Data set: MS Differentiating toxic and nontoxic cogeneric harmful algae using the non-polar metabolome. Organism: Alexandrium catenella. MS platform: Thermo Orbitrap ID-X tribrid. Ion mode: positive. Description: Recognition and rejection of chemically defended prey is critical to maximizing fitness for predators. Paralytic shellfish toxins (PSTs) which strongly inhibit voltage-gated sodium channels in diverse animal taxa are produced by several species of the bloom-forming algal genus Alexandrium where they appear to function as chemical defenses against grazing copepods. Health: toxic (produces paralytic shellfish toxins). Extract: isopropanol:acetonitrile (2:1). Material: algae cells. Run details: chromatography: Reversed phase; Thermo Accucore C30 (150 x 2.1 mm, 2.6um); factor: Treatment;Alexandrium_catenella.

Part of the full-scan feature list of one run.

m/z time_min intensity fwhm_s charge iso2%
970.682 4.31 5.4e5 4 1 26
624.496 4.32 7.1e5 6 1 8
413.266 4.32 5.9e5 21 1 -
1214.823 4.32 4.6e5 5 1 56
668.619 4.34 9.5e5 4 1 13
680.557 4.35 5.0e5 5 1 -
436.342 4.38 1.6e6 45 - -
492.405 4.38 6.6e5 35 - -
416.373 4.38 6.3e5 30 - -
478.389 4.39 1.3e6 19 1 -
757.552 4.39 8.2e5 5 1 19
751.470 4.39 5.0e5 6 1 21
1114.791 4.40 1.2e6 5 1 31
894.682 4.40 8.9e5 4 1 20
800.588 4.40 7.8e5 5 1 -
935.553 4.40 5.8e5 5 1 17
792.590 4.41 1.2e6 4 1 13
1297.955 4.41 4.2e5 4 1 57
592.650 4.42 1.5e6 4 1 8
608.525 4.42 1.2e6 6 1 -
1002.739 4.42 6.7e5 4 1 25
437.345 4.42 5.1e5 27 - -
960.692 4.42 4.8e5 5 1 -
1147.909 4.43 1.1e6 4 1 34
635.572 4.43 1.1e6 4 1 10
677.619 4.43 6.1e5 4 1 -
965.600 4.43 4.2e5 6 1 -
569.435 4.44 3.0e6 4 1 10
932.661 4.44 6.5e5 7 - -
1174.956 4.45 8.3e5 4 1 42
563.467 4.45 8.1e5 6 1 -
656.540 4.45 7.4e5 4 1 -
545.457 4.45 7.1e5 5 1 -
1106.823 4.45 5.8e5 6 1 30
670.556 4.45 5.1e5 4 1 -
578.536 4.45 4.1e5 6 1 -
749.533 4.46 1.7e6 4 1 -
1180.021 4.46 6.8e5 3 1 44
786.573 4.46 4.8e5 4 1 -
585.449 4.47 4.7e6 6 1 8
577.519 4.47 2.1e6 5 1 9
494.566 4.47 9.1e5 4 1 -
904.582 4.47 5.0e5 4 1 -
883.626 4.47 4.7e5 4 - -
1365.055 4.47 4.3e5 4 1 55
825.549 4.48 4.0e6 3 1 12
771.573 4.48 1.7e6 4 1 26
788.589 4.48 1.2e6 5 1 -
692.559 4.48 7.9e5 4 1 -
819.513 4.48 4.8e5 4 1 -
612.496 4.49 4.5e6 6 1 8
603.535 4.49 3.2e6 5 1 8
775.549 4.49 2.8e6 5 1 14
1098.715 4.49 2.6e6 5 1 24
771.515 4.49 1.2e6 4 1 11
1009.745 4.49 7.4e5 3 1 -
1176.886 4.49 5.8e5 4 1 -
338.342 4.49 4.6e5 7 1 -
851.564 4.50 3.3e6 3 1 16
797.531 4.50 2.9e6 4 1 15
800.604 4.50 2.8e6 5 1 16
593.525 4.50 1.0e6 5 - -
656.525 4.50 6.5e5 4 1 69
823.589 4.50 5.8e5 6 2 -
615.507 4.50 4.7e5 4 1 -
590.476 4.51 1.2e6 4 1 -
1099.675 4.51 6.6e5 6 1 32
944.719 4.51 4.6e5 5 1 -
609.449 4.52 2.4e6 3 1 9
704.523 4.52 4.3e5 4 1 -
568.494 4.53 4.6e6 5 1 7
651.439 4.53 1.1e6 6 - -
657.520 4.53 9.7e5 3 1 -
1221.924 4.53 8.3e5 4 1 41
725.518 4.53 7.3e5 6 1 -
173.448 4.53 5.4e5 7 - -
854.651 4.53 4.4e5 6 - -
1247.940 4.53 2.1e6 6 1 48
595.472 4.53 1.3e6 5 1 12
369.352 4.53 1.3e6 6 1 -
1463.093 4.53 5.2e5 4 1 39
720.562 4.54 3.6e6 4 1 8
850.617 4.54 3.1e6 4 1 20
613.483 4.54 3.0e6 4 1 11
285.242 4.54 1.7e6 4 1 -
864.587 4.54 6.9e5 3 1 -
173.449 4.54 5.2e5 6 - -
1060.802 4.55 1.1e6 6 1 23
750.586 4.55 6.3e5 4 1 -
848.588 4.55 4.3e5 4 1 -
660.577 4.56 7.8e5 4 1 -
756.599 4.57 2.4e6 6 1 11
691.523 4.58 4.8e5 6 1 -
625.552 4.60 8.1e5 6 1 13
667.599 4.60 7.2e5 6 1 11
1364.008 4.60 5.7e5 4 1 48
671.497 4.60 5.2e5 6 1 -
339.289 4.60 4.6e5 4 1 -
424.451 4.61 3.5e6 7 1 5
774.609 4.61 2.8e6 4 1 10
610.184 4.61 2.0e6 4 1 21
694.573 4.61 1.5e6 6 1 10
649.515 4.61 9.7e5 6 1 -
906.702 4.61 7.8e5 8 1 14
1114.791 4.61 5.1e5 5 1 30
636.577 4.61 4.9e5 4 1 -
1475.122 4.61 4.1e5 3 1 -
593.525 4.62 1.1e6 5 1 7
905.698 4.62 6.9e5 5 - -
615.507 4.62 6.1e5 6 1 -
681.614 4.62 4.2e5 7 1 -
638.583 4.63 8.7e5 6 1 11
736.620 4.63 7.0e5 6 - -
511.556 4.63 4.7e5 6 1 -
754.619 4.64 2.8e6 5 1 13
656.525 4.64 1.3e6 6 1 -
1134.640 4.64 6.7e5 4 1 27
780.635 4.64 4.8e5 8 1 -
772.594 4.64 1.8e6 6 1 7
797.589 4.64 1.3e6 4 1 12
680.630 4.64 4.5e5 6 1 -
806.614 4.65 8.5e5 4 1 17
756.556 4.65 4.8e5 6 1 -
450.467 4.67 9.7e5 5 1 -
760.588 4.67 5.1e5 4 1 -
732.556 4.68 1.2e6 5 1 15
550.629 4.69 2.4e6 5 1 9
648.568 4.69 4.2e5 4 1 -
649.588 4.70 3.3e6 4 1 9
1230.034 4.70 1.0e6 3 1 37
413.266 4.70 5.7e5 13 - -
691.635 4.71 1.9e6 4 1 10
762.573 4.71 1.5e6 4 1 -
705.651 4.71 1.0e6 4 1 18
1208.052 4.71 8.8e5 3 1 37
1014.760 4.71 8.4e5 5 1 26
1054.653 4.72 4.1e6 7 1 26
1047.877 4.72 2.5e6 4 1 25
1138.956 4.72 1.9e6 4 1 29
705.517 4.72 7.0e5 3 2 -
958.677 4.72 6.2e5 6 1 -
1028.755 4.72 5.7e5 7 1 29
986.708 4.72 4.6e5 7 1 -
694.499 4.72 4.4e5 5 1 -
808.609 4.72 4.3e5 8 - -
535.433 4.73 3.4e6 3 1 4
530.478 4.73 7.0e5 3 1 -
780.577 4.74 6.7e5 7 1 -
499.539 4.74 5.1e5 2 - -
694.619 4.74 4.7e5 7 1 -
987.904 4.75 9.7e5 4 1 22
843.755 4.75 7.7e5 5 - -
1057.000 4.75 4.9e5 4 1 23
1156.839 4.76 7.3e5 4 1 37
511.531 4.76 4.6e5 4 - -
497.515 4.76 9.9e5 4 1 -
498.536 4.77 3.2e6 4 1 6
475.460 4.77 2.2e6 4 1 -
788.588 4.77 1.4e6 4 1 13
993.053 4.77 1.2e6 3 1 22
526.567 4.77 1.0e6 5 1 6
814.604 4.77 7.4e5 5 1 14
611.465 4.77 6.0e5 4 1 -
927.930 4.77 5.3e5 3 1 -
844.758 4.77 4.7e5 6 1 -
880.666 4.78 1.2e6 5 1 22
1007.069 4.78 4.3e5 3 1 -
682.541 4.79 2.3e6 5 1 12
687.496 4.79 5.3e5 4 1 -
837.553 4.79 4.8e5 6 1 -
1203.029 4.80 1.3e6 3 1 -
606.509 4.80 1.2e6 6 1 7
806.591 4.80 7.7e5 6 1 -
936.662 4.80 5.1e5 6 1 -
1583.144 4.81 7.3e5 3 1 52
1137.907 4.81 6.0e5 3 1 -
580.614 4.81 5.8e5 6 1 -
616.551 4.81 4.8e5 4 - -
686.439 4.84 3.7e6 8 1 -
479.494 4.84 3.1e6 6 1 -
722.527 4.84 1.2e6 7 1 -
754.572 4.84 4.7e5 7 - -
706.496 4.85 6.9e5 4 1 -
1384.974 4.85 6.6e5 4 1 -
1141.940 4.86 1.9e6 4 1 35
1369.938 4.86 1.3e6 6 - -
792.606 4.86 9.2e5 7 - -
1325.900 4.86 6.3e5 4 1 46
1299.927 4.86 6.2e5 4 1 -
791.549 4.86 5.1e5 7 - -
694.496 4.86 4.1e5 8 1 -
632.525 4.87 2.7e6 5 1 9
1398.989 4.87 2.4e6 5 1 41
707.491 4.88 3.0e6 8 - -
173.449 4.88 6.6e5 4 - -
808.630 4.88 6.1e5 3 1 -
607.383 4.88 4.3e5 3 - -
793.609 4.88 4.3e5 7 - -
721.507 4.89 1.1e6 7 1 -
964.666 4.91 1.5e6 14 - -
965.670 4.94 9.5e5 13 - -
1162.870 4.94 9.5e5 4 1 31
984.692 4.95 6.4e5 4 1 22
1068.786 4.95 5.3e5 6 1 29
870.682 4.96 2.2e6 5 1 17
1054.771 4.96 6.5e5 5 1 32
1012.724 4.96 5.0e5 5 1 27
810.703 4.97 4.9e5 6 1 12
587.465 4.97 4.1e5 5 1 -
791.565 4.98 4.5e5 5 1 12
786.609 4.99 2.0e6 5 1 16
478.389 4.99 1.5e6 18 1 -
582.509 4.99 9.3e5 9 1 -
479.494 5.00 1.9e6 6 1 7
566.598 5.00 1.7e6 6 1 9
580.614 5.00 1.2e6 6 1 8
969.621 5.01 7.1e5 11 1 -
770.651 5.01 5.1e5 4 1 -
992.697 5.02 7.3e5 14 1 24
413.266 5.02 7.3e5 19 - -
682.541 5.02 4.5e5 6 1 10
627.567 5.04 6.8e5 6 1 7
669.614 5.05 8.1e5 6 1 11
683.630 5.06 5.3e5 6 1 11
802.604 5.07 1.6e6 5 1 13
953.627 5.07 4.7e5 13 - -
976.702 5.07 4.5e5 16 1 27
637.480 5.08 9.0e5 4 1 12
632.525 5.09 2.3e6 5 1 9
1056.807 5.09 6.5e5 6 1 30
416.373 5.09 5.7e5 19 - -
696.650 5.11 7.1e5 4 1 13
1052.755 5.11 4.5e5 4 1 -
828.620 5.12 9.0e5 6 1 11
1142.823 5.13 1.2e6 5 1 26
492.405 5.13 7.8e5 19 1 -
658.541 5.14 2.1e6 4 1 10
620.682 5.14 7.8e5 6 1 10
437.345 5.14 4.5e5 18 - -
663.496 5.16 6.0e5 5 1 -
606.546 5.16 5.7e5 7 1 -
572.525 5.16 5.3e5 4 1 -
946.656 5.16 5.1e5 9 1 -
663.454 5.17 8.5e5 5 1 11
708.512 5.19 9.6e5 6 1 12
1139.810 5.20 8.6e5 3 1 28
869.590 5.21 4.9e5 11 - -
1162.886 5.21 4.2e5 4 1 36
892.666 5.22 7.4e5 8 1 22
926.708 5.23 1.3e6 4 1 -
1135.858 5.23 6.1e5 4 1 -
966.682 5.23 5.6e5 18 - -
638.656 5.23 1.9e6 5 1 6
582.593 5.23 1.1e6 4 1 12
986.708 5.23 4.1e5 6 1 -
624.640 5.24 2.0e6 5 1 15
1038.739 5.24 4.9e5 5 1 -
1068.668 5.24 4.9e5 4 1 29
537.535 5.25 3.5e6 4 1 6
1010.708 5.25 1.5e6 4 1 27
1519.155 5.25 1.1e6 4 1 53
1134.854 5.25 7.9e5 6 - -
1080.786 5.25 7.1e5 4 1 26
684.541 5.25 6.4e5 6 - -
1094.802 5.25 5.0e5 4 - -
1812.356 5.25 4.1e5 2 - -
591.498 5.27 2.6e6 4 1 10
573.488 5.27 1.7e6 5 1 10
636.556 5.27 1.5e6 5 1 -
629.454 5.27 7.8e5 4 1 -
173.448 5.27 5.8e5 5 - -
335.258 5.27 5.4e5 5 1 -
313.274 5.27 5.3e5 5 - -
1203.971 5.28 3.9e6 4 1 37
720.590 5.28 2.6e6 5 1 14
794.591 5.28 2.0e6 6 1 15
1056.807 5.28 7.5e5 6 1 26
911.696 5.28 4.3e5 5 - -
1196.764 5.28 4.3e5 3 - -
1815.212 5.29 2.7e6 4 1 90
799.604 5.29 1.5e6 5 1 -
864.635 5.29 1.3e6 9 1 21
522.597 5.29 7.2e5 5 1 -
1500.028 5.29 6.1e5 4 1 101
1837.193 5.30 9.4e5 4 1 68
912.538 5.31 3.7e6 5 1 8
1522.011 5.31 2.0e6 3 1 60
887.569 5.31 4.4e5 5 1 -
967.685 5.31 4.1e5 18 1 -
931.519 5.32 4.1e6 5 1 19
1010.658 5.32 4.1e6 4 1 19
1088.833 5.32 2.4e6 4 1 23
1818.067 5.32 1.4e6 4 1 -
954.595 5.32 1.2e6 4 1 -
532.439 5.32 1.0e6 5 1 -
1545.086 5.32 5.5e5 4 1 58
999.507 5.32 4.2e5 4 1 -
634.541 5.33 4.0e6 4 1 -
639.496 5.33 6.7e5 4 1 -
999.643 5.33 5.0e5 5 1 -
560.471 5.34 6.1e5 4 1 -
1114.849 5.34 6.2e5 7 1 -
848.640 5.34 6.2e5 9 - -
922.713 5.35 4.6e6 5 1 19
1376.881 5.37 5.1e5 5 1 43
952.724 5.38 9.2e5 5 1 20
714.521 5.38 7.5e5 4 1 12
748.594 5.38 5.4e5 6 1 -
623.503 5.38 5.3e5 2 - -
929.648 5.38 5.1e5 4 1 27
564.535 5.38 4.4e5 4 - -
882.682 5.38 4.1e5 6 1 -
924.693 5.39 1.3e6 6 1 15
756.635 5.39 1.2e6 5 1 11
526.519 5.39 8.8e5 4 1 -
994.771 5.39 6.5e5 6 1 -
970.566 5.39 6.1e5 4 1 -
731.484 5.39 4.7e5 3 1 -
856.666 5.40 4.5e6 5 1 18
687.575 5.40 3.0e6 7 1 -
1304.003 5.40 2.1e6 4 1 39
313.274 5.40 1.6e6 3 1 -
1014.641 5.40 9.6e5 3 1 18
679.470 5.40 5.1e5 7 - -
623.503 5.41 1.2e6 3 1 16
848.640 5.41 5.5e5 2 1 -
1611.097 5.41 5.0e5 5 1 57
924.525 5.42 4.0e6 5 - -
641.514 5.42 1.9e6 5 1 12
1566.039 5.42 9.9e5 4 1 86
1588.021 5.42 7.4e5 4 1 104
907.522 5.43 3.6e6 5 1 7
947.514 5.43 2.0e6 5 1 19
1850.057 5.43 1.8e6 3 1 -
313.274 5.43 1.7e6 3 1 -
1142.823 5.43 6.7e5 4 - -
970.590 5.43 5.0e5 6 - -
173.448 5.43 4.7e5 6 - -
632.525 5.43 4.6e5 7 - -
866.651 5.43 4.2e5 6 1 -
1012.637 5.44 4.6e6 5 1 29
928.534 5.44 4.1e6 5 1 10
800.625 5.44 3.6e6 5 1 21
1026.653 5.44 3.2e6 5 1 31
992.697 5.44 6.6e5 8 1 -
971.593 5.44 5.1e5 4 1 -
881.543 5.44 4.9e5 4 1 33
1683.111 5.44 4.3e5 5 1 -
868.535 5.45 2.5e6 4 1 10
848.640 5.45 8.5e5 4 1 15
1592.055 5.45 8.1e5 3 1 68
779.565 5.46 3.5e6 5 1 11
939.548 5.46 1.4e6 5 1 -
846.624 5.46 1.1e6 7 1 -
923.517 5.46 7.1e5 5 - -
667.530 5.46 1.7e6 4 1 11
1330.018 5.46 1.5e6 4 1 52
339.289 5.46 1.2e6 5 1 -
649.519 5.46 8.5e5 4 1 -
948.671 5.46 7.5e5 12 1 -
977.706 5.46 4.2e5 7 - -
874.656 5.46 4.1e5 10 1 -
923.554 5.47 1.0e6 4 1 -
916.703 5.47 4.7e5 9 1 -
1042.792 5.48 2.0e6 4 1 27
452.483 5.48 1.6e6 6 1 -
1356.034 5.48 1.4e6 4 1 40
1070.823 5.48 5.3e5 5 1 32
936.692 5.48 4.4e5 5 1 -
918.682 5.49 1.3e6 6 1 21
1012.724 5.49 9.9e5 4 1 22
889.511 5.49 6.6e5 4 1 -
711.567 5.49 5.9e5 6 - -
705.486 5.49 5.2e5 7 1 17
956.755 5.49 4.6e5 4 1 22
886.677 5.49 4.3e5 4 1 -
1082.802 5.50 9.3e5 6 1 34
1040.755 5.50 6.7e5 4 1 -
946.713 5.50 6.0e5 6 1 -
1096.818 5.50 5.9e5 5 1 43
810.603 5.51 2.2e6 4 1 15
1281.961 5.51 5.2e5 4 1 33
923.637 5.51 5.0e5 6 1 17
638.514 5.52 2.3e6 5 1 10
668.546 5.52 5.4e5 9 1 -
479.392 5.52 4.5e5 7 - -
615.438 5.53 2.0e6 5 1 10
938.708 5.53 1.0e6 6 1 20
851.568 5.53 5.9e5 6 1 19
437.345 5.53 4.5e5 17 - -
980.755 5.54 1.7e6 5 1 21
910.677 5.54 1.3e6 5 1 18
994.771 5.54 1.1e6 4 1 25
696.577 5.54 4.2e5 11 1 17
416.373 5.58 5.5e5 18 - -
436.342 5.60 1.6e6 17 - -
413.266 5.61 7.9e5 9 1 -
1103.940 5.61 6.3e5 3 1 31
563.465 5.62 1.3e6 4 1 6
1129.955 5.64 1.3e6 4 1 39
